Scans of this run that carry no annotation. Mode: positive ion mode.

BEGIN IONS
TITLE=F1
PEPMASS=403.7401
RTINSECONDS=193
89.0580 100
166.0902 93
133.0850 78
395.2304 68
232.1295 58
177.1127 51
144.0754 46
188.1041 45
210.1155 33
221.1358 29
395.7255 27
254.1400 26
384.2372 23
175.0949 18
276.1547 16
265.1648 14
381.2033 12
384.7434 12
151.0653 11
199.1196 9
240.1132 9
251.0777 8
END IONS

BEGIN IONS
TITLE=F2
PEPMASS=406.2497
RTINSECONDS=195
133.0853 100
89.0592 97
177.1119 64
155.0986 38
199.1254 17
102.0671 17
146.0932 15
221.1357 15
80.0537 11
124.0799 11
87.0420 7
111.0731 6
243.1525 6
134.0897 6
131.0685 5
164.1044 5
178.1152 4
90.0611 4
222.1395 4
188.1021 4
166.0929 4
168.1054 3
END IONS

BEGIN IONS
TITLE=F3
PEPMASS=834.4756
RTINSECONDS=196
834.4763 100
830.5377 4
832.4515 3
832.4995 3
667.9426 3
748.1154 2
724.7682 2
832.3400 2
762.3345 2
561.3071 2
831.5657 2
624.3403 2
632.7858 2
428.1646 2
813.6785 2
680.2120 2
832.2908 2
81.0347 2
134.0865 2
437.0247 2
565.1407 2
637.0975 2
END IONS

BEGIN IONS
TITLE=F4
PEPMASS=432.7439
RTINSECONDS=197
89.0581 100
133.0848 93
430.2296 58
232.1253 56
221.1393 52
291.1316 49
147.0369 44
195.0888 43
147.0678 42
204.0716 42
103.0372 38
358.6791 38
305.1483 37
178.9996 36
210.1170 35
166.0921 32
207.0560 32
380.2157 32
177.1104 31
431.2072 31
277.1942 26
285.1172 24
END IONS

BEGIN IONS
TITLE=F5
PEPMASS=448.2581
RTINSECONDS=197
430.2578 100
133.0848 89
439.2542 88
89.0591 68
188.1021 52
412.2589 50
124.0812 37
99.0431 32
210.1126 31
166.0888 31
207.0494 29
254.1477 29
325.1728 29
87.0425 27
232.1255 25
221.1398 25
177.1112 24
276.1627 24
152.0983 23
393.0691 23
146.1332 22
273.1248 22
END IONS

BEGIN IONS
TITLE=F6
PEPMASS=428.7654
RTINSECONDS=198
133.0851 100
89.0591 96
177.1120 51
155.0986 31
199.1244 22
221.1374 17
146.0931 16
124.0806 14
102.0678 13
87.0426 11
168.1049 10
80.0541 9
164.1058 8
178.1172 8
103.0370 6
134.0880 6
90.0613 6
239.1491 5
111.0745 5
131.0700 4
243.1538 4
179.1198 3
END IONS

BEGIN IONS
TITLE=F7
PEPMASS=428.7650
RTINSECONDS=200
89.0589 100
133.0842 90
177.1113 35
221.1373 26
155.1003 23
243.1522 20
265.1672 17
80.0531 14
103.0367 13
199.1228 12
102.0671 12
124.0783 11
87.0415 10
142.0860 9
146.0926 9
178.1165 9
88.0449 8
186.1197 8
192.0907 7
341.1751 7
134.0917 7
266.1618 6
END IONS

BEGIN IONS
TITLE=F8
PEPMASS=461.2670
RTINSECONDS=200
89.0587 100
133.0847 95
177.1117 43
166.0912 39
221.1374 28
144.0765 27
188.1014 27
210.1162 19
155.0972 19
232.1298 13
199.1247 10
80.0541 10
450.2837 9
175.0972 9
265.1635 9
461.2659 8
87.0426 8
283.1756 8
178.1138 7
243.1577 7
437.2332 6
134.0873 6
END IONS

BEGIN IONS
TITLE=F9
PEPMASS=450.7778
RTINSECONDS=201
89.0594 100
133.0855 94
177.1114 59
102.0672 32
199.1263 23
221.1388 21
155.0979 20
124.0803 19
80.0542 13
146.0920 11
168.1077 11
87.0424 10
134.0885 10
164.1048 9
265.1651 9
131.0687 8
175.0940 7
190.1174 6
243.1486 6
111.0727 6
178.1195 5
219.1196 5
END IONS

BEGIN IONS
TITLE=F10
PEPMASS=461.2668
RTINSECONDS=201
133.0850 100
89.0587 95
177.1108 48
166.0898 32
221.1383 29
188.1021 27
144.0773 25
199.1243 19
232.1281 19
210.1161 17
155.1004 14
254.1435 10
102.0679 9
265.1599 8
450.2751 7
461.2642 7
90.0625 7
131.0713 7
243.1571 7
117.0875 6
168.1064 6
450.7829 6
END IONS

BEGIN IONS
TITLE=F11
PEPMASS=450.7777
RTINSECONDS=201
133.0852 100
89.0592 77
177.1127 66
221.1363 45
155.0980 31
199.1273 21
175.0977 19
102.0677 16
265.1633 13
103.0401 12
168.1073 12
124.0817 11
146.0926 8
80.0547 8
87.0420 7
441.2639 7
448.7375 6
239.1451 6
142.0881 6
219.1234 6
449.0736 5
178.1086 5
END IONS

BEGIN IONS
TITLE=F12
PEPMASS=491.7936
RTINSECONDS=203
133.0856 100
483.2813 86
89.0584 80
177.1123 46
188.1024 37
254.1442 35
491.7983 34
166.0918 33
483.7835 32
276.1564 29
480.8052 25
232.1287 19
221.1400 18
472.2955 18
144.0785 18
210.1170 18
481.3035 16
243.1494 16
265.1605 15
298.1674 11
102.0676 8
126.0942 7
END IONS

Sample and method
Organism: Homo sapiens
MS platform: maXis
Study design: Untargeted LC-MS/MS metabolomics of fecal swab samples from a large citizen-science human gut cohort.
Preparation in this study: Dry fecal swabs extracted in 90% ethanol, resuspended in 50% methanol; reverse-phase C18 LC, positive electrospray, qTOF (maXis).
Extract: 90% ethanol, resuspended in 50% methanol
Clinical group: healthy
Material: feces
Title: AmericanGut3K dataset
Keywords: Fecal
